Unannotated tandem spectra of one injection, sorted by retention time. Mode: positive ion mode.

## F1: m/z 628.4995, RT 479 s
m/z       Height
-------------------
83.0860   5
85.1017   14
87.0445   7
89.0602   100
97.1015   6
99.1173   3
111.1171  4
117.0549  5
117.0912  12
125.1325  3
131.0704  4
133.0859  77
161.1171  3
175.0962  4
177.1121  35
221.1382  7
227.2003  5
239.1491  2
241.2523  4
265.1645  2
283.1747  5
285.2784  14
327.2021  3
329.3046  12
415.2536  11
523.4240  2
611.4726  58
628.4993  66

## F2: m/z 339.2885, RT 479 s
m/z       Height
-------------------
79.0550   4
81.0705   24
83.0862   16
87.0449   2
89.0603   2
93.0704   27
95.0860   31
97.1018   16
107.0858  17
109.1015  23
111.1175  8
121.1014  29
123.1174  11
135.1169  34
137.1325  2
149.1326  17
159.1171  2
163.1485  2
165.1643  3
177.1650  3
179.1799  2
191.0023  2
247.2416  3
261.2576  22
265.2535  10
279.2684  3
321.2836  3
339.2907  100

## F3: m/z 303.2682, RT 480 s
m/z       Height
-------------------
79.0548   10
81.0340   53
81.0705   25
83.0861   24
91.0547   12
93.0703   18
95.0495   12
95.0859   33
97.1016   18
105.0702  12
107.0857  14
109.1015  19
119.0857  20
121.0649  11
121.1013  28
123.0805  15
123.1170  9
131.0856  17
133.1011  19
135.1168  15
137.0961  9
145.1012  13
147.1169  9
159.1168  12
173.1323  12
187.1480  8
285.2574  22
303.2679  100

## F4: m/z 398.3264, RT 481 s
m/z       Height
-------------------
81.0340   15
81.0704   9
83.0860   8
95.0859   13
97.1017   8
105.0702  3
107.0859  5
109.1012  6
119.0857  7
121.0652  4
121.1012  12
123.0804  5
123.1168  3
131.0856  5
133.1012  5
135.1172  6
137.0960  5
145.1011  7
147.1165  5
149.1326  5
159.1167  4
173.1321  5
187.1485  4
201.1641  5
203.1793  4
285.2571  18
303.2679  100
321.2773  8

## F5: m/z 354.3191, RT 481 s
m/z       Height
-------------------
75.0266   13
75.0551   4
77.0058   7
79.0216   13
90.0554   42
93.0371   6
95.0164   34
95.0863   4
97.1017   3
111.1172  3
116.0708  4
117.0732  29
121.0683  4
131.0888  40
133.1693  3
145.1042  6
147.0829  5
295.2810  5
313.2923  48
331.3024  100
354.3195  55

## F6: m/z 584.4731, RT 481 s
m/z       Height
-------------------
83.0861   3
85.1017   17
87.0446   5
89.0602   100
97.1015   6
99.1172   3
111.1170  4
117.0912  9
125.1326  2
131.0704  3
133.0860  84
161.1173  3
177.1120  34
197.2259  3
221.1381  8
227.2003  4
239.1486  3
241.2521  4
265.1645  2
283.1747  6
285.2784  18
327.2011  4
329.3045  12
371.2272  15
479.3948  3
523.4193  3
567.4464  84
584.4731  57

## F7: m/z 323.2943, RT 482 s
m/z       Height
-------------------
79.0550   3
81.0341   3
81.0704   8
83.0859   5
85.1016   2
87.0446   12
91.0546   2
93.0704   4
95.0859   11
97.1016   6
107.0858  3
109.1014  10
111.1171  2
113.0601  8
119.0858  3
121.1015  7
123.1171  3
133.1011  4
135.1166  4
137.1331  1
147.1167  2
149.1322  2
161.1322  2
175.1485  1
205.1950  1
287.2720  3
305.2820  5
323.2942  100

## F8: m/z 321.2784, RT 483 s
m/z       Height
-------------------
79.0547   9
81.0342   6
81.0705   34
83.0861   11
87.0445   18
93.0703   13
95.0860   34
97.1016   9
105.0703  6
107.0858  13
109.1014  21
113.0599  19
119.0857  11
121.1013  22
123.1170  14
131.0854  6
133.1012  13
135.1168  15
137.1324  6
145.1011  8
147.1169  8
149.1325  10
161.1323  6
163.1481  9
173.1323  8
285.2575  15
303.2679  37
321.2786  100

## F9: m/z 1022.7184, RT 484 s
m/z       Height
-------------------
87.0445   4
89.0602   18
133.0860  17
177.1120  6
283.2629  100
327.2888  2
415.3401  2
1005.6948 5
1022.7187 27

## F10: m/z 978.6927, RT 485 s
m/z       Height
-------------------
87.0446   4
89.0602   19
133.0859  17
177.1120  6
283.2629  100
327.2887  3
415.3413  2
961.6653  5
978.6926  27

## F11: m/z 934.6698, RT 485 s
m/z       Height
-------------------
87.0445   3
89.0602   18
133.0859  17
177.1120  6
283.2628  100
327.2886  2
415.3412  2
917.6396  6
934.6656  26

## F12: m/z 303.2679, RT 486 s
m/z       Height
-------------------
79.0547   6
81.0341   31
81.0704   18
83.0861   11
91.0548   7
93.0704   11
95.0495   6
95.0860   20
97.1016   11
105.0703  6
107.0860  9
109.1015  11
119.0856  12
121.0648  7
121.1014  19
123.0806  8
123.1168  7
131.0857  10
133.1012  14
135.1169  12
137.0962  6
145.1012  9
147.1169  7
149.1325  7
159.1166  8
173.1322  8
285.2571  24
303.2679  100

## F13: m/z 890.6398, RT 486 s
m/z       Height
-------------------
87.0445   3
89.0602   18
133.0859  16
177.1120  6
283.2629  100
327.2888  2
873.6135  5
890.6401  22

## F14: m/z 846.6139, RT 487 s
m/z       Height
-------------------
89.0602   16
133.0859  14
177.1120  5
283.2628  100
327.2886  2
415.3412  2
829.5873  6
846.6137  20

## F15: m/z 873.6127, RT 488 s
m/z       Height
-------------------
87.0445   2
89.0602   15
133.0859  15
177.1120  5
283.2629  100
327.2884  3

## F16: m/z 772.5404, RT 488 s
m/z       Height
-------------------
87.0445   2
89.0602   5
103.0393  14
133.0859  5
147.0651  3
283.2629  100
755.5139  3
772.5409  27

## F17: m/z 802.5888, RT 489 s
m/z       Height
-------------------
89.0602   14
133.0859  13
177.1120  5
283.2628  100
785.5609  7
802.5873  21

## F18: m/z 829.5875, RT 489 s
m/z       Height
-------------------
89.0602   14
133.0860  14
177.1120  5
283.2630  100
327.2888  2

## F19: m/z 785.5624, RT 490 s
m/z       Height
-------------------
89.0602   14
133.0859  12
177.1121  4
283.2629  100

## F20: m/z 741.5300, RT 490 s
m/z       Height
-------------------
89.0602   12
133.0859  11
177.1120  4
283.2628  100

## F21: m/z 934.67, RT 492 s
m/z       Height
-------------------
87.0446   3
89.0602   18
133.0859  16
177.1121  7
283.2629  100
917.6396  6
934.6669  26

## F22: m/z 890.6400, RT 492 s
m/z       Height
-------------------
87.0445   3
89.0602   16
133.0859  15
177.1120  5
283.2629  100
327.2885  2
873.6138  5
890.6401  24

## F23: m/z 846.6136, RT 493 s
m/z       Height
-------------------
89.0602   14
133.0860  13
177.1121  5
283.2629  100
327.2894  2
415.3411  2
829.5881  8
846.6135  27

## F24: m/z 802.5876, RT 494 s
m/z       Height
-------------------
89.0602   13
133.0859  12
177.1120  5
283.2629  100
415.3413  2
785.5605  8
802.5875  25

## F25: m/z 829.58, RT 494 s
m/z       Height
-------------------
87.0446   2
89.0602   17
133.0859  16
177.1121  6
283.2629  100
309.2784  13
310.2818  11

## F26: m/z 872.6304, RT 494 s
m/z       Height
-------------------
87.0446   2
89.0602   18
133.0859  18
177.1120  7
309.2784  100
335.2941  2
353.3042  4
855.6033  7
872.6295  26

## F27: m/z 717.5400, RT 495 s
m/z       Height
-------------------
87.0445   4
89.0602   31
90.0635   5
117.0914  2
133.0859  24
134.0893  6
135.0912  3
177.1122  9
178.1149  4
283.2628  68
284.2662  100
285.2692  56
286.2719  24
700.5179  20
717.5431  31

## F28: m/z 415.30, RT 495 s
m/z       Height
-------------------
81.0704   3
83.0859   3
85.1016   3
87.0446   3
89.0602   40
95.0858   4
109.1014  2
133.0859  34
177.1120  12
221.1380  2
239.2366  2
283.2628  100
284.2660  4

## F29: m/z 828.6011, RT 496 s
m/z       Height
-------------------
89.0602   17
133.0859  16
177.1120  6
309.2785  100
353.3047  4
811.5771  7
828.6035  21

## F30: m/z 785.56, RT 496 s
m/z       Height
-------------------
87.0446   3
89.0602   20
133.0859  17
177.1120  6
283.2628  100
309.2783  20
310.2817  19
768.5544  3

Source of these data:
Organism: Homo sapiens
Instrument: Q Exactive
Study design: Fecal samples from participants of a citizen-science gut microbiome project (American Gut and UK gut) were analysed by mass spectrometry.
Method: Q Exactive
Material: feces
Data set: AMG SeedGrant
MassIVE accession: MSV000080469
